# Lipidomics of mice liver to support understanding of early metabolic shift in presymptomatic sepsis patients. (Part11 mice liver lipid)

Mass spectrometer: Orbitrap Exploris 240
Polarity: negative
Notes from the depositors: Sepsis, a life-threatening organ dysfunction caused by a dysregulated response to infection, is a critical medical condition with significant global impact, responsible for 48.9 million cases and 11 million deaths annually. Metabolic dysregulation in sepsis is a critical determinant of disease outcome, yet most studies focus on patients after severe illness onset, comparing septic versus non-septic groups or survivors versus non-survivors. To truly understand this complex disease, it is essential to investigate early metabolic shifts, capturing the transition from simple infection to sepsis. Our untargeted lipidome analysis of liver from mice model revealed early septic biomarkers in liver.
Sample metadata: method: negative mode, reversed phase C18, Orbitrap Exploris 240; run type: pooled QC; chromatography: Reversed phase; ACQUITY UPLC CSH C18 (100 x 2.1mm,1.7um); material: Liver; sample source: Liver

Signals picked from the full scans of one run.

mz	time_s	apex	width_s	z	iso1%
969.510	432	1.5e5	7	1	88
745.120	432	1.4e5	6	1	70
1015.507	433	9.0e5	7	1	56
1001.519	433	2.8e5	7	1	68
983.517	433	2.4e5	6	1	52
727.108	433	1.1e6	8	1	68
805.105	433	2.5e5	7	1	48
655.068	433	1.5e5	6	-	-
893.154	434	9.5e5	12	1	75
804.107	434	2.3e5	10	-	-
940.540	434	1.8e5	15	-	-
297.047	434	9.0e5	10	-	-
371.066	434	7.7e5	8	1	31
801.126	434	5.5e5	5	1	72
818.530	434	2.7e5	14	-	-
891.177	434	2.5e5	3	1	65
445.084	434	2.1e5	7	1	36
343.994	434	1.9e5	14	-	-
299.026	434	1.8e5	9	-	-
313.078	435	8.0e5	12	1	22
896.553	435	3.4e5	14	-	-
880.213	435	3.1e5	11	-	-
421.226	435	2.1e5	9	1	24
958.523	435	1.7e5	14	-	-
225.025	435	1.4e5	12	-	-
223.028	436	1.5e6	12	-	-
878.215	436	7.0e5	13	-	-
902.592	436	2.2e5	7	-	-
387.097	436	1.5e5	10	-	-
299.044	436	1.5e5	7	-	-
1027.231	436	6.8e5	7	1	82
461.116	436	2.0e5	14	-	-
373.045	436	1.9e5	11	-	-
951.142	436	1.9e5	10	-	-
224.028	436	1.9e5	13	-	-
240.059	436	1.7e5	13	-	-
298.047	437	1.8e5	8	-	-
877.214	438	7.4e5	14	-	-
876.490	438	2.2e5	9	-	-
803.196	438	1.5e6	10	1	75
239.060	438	1.2e6	13	-	-
879.214	438	5.7e5	13	-	-
889.251	438	5.3e5	7	-	-
890.252	438	4.9e5	7	1	75
881.212	438	2.0e5	11	-	-
952.145	438	1.6e5	11	-	-
685.481	439	3.4e5	23	1	45
896.486	439	2.6e5	10	1	49
763.419	439	2.3e5	9	-	-
862.433	439	1.9e5	7	1	57
907.433	439	1.7e5	10	1	77
892.465	440	1.2e6	13	1	56
911.569	440	2.4e5	7	1	53
819.533	440	1.5e5	7	-	-
956.517	441	1.0e6	14	1	52
816.530	441	6.2e5	14	1	55
967.174	441	4.8e5	8	1	91
491.359	441	3.7e5	14	1	42
878.523	441	3.2e5	14	1	48
910.523	441	2.4e5	18	-	-
846.470	441	2.4e5	16	1	64
820.466	441	2.3e5	10	1	48
878.126	442	5.7e5	15	-	-
879.124	442	5.2e5	9	1	55
924.486	442	3.3e5	18	1	57
960.453	442	4.9e5	8	1	53
1024.504	442	4.0e5	9	1	57
898.483	442	3.9e5	8	1	51
962.535	442	3.6e5	8	1	57
860.474	442	3.5e5	12	1	45
1028.440	442	1.5e5	7	-	-
1086.475	442	1.4e5	8	-	-
882.452	442	1.4e5	6	1	55
843.550	443	2.8e5	16	-	-
923.131	443	1.5e5	13	-	-
884.518	444	1.9e5	15	-	-
1022.423	444	1.6e5	7	-	-
210.950	444	1.2e6	8	-	-
256.955	444	1.1e6	7	-	-
221.025	444	9.0e5	10	-	-
493.242	444	7.9e5	7	1	27
346.018	444	3.3e5	7	-	-
207.976	444	2.4e5	9	-	-
299.002	445	4.6e5	6	-	-
341.049	445	2.6e5	8	-	-
225.897	445	1.7e5	3	-	-
239.949	445	1.7e5	5	-	-
607.328	445	1.5e5	6	-	-
229.874	445	1.5e5	4	-	-
512.166	445	1.5e5	3	-	-
502.137	445	1.5e5	3	-	-
221.842	445	1.5e5	4	-	-
219.845	446	2.4e5	5	-	-
844.551	446	1.8e5	12	-	-
989.554	446	1.7e5	3	-	-
215.869	446	1.7e5	3	-	-
920.561	447	1.2e6	7	1	57
925.076	447	6.9e5	5	-	-
982.535	447	5.3e5	7	1	88
304.914	447	5.0e5	6	-	-
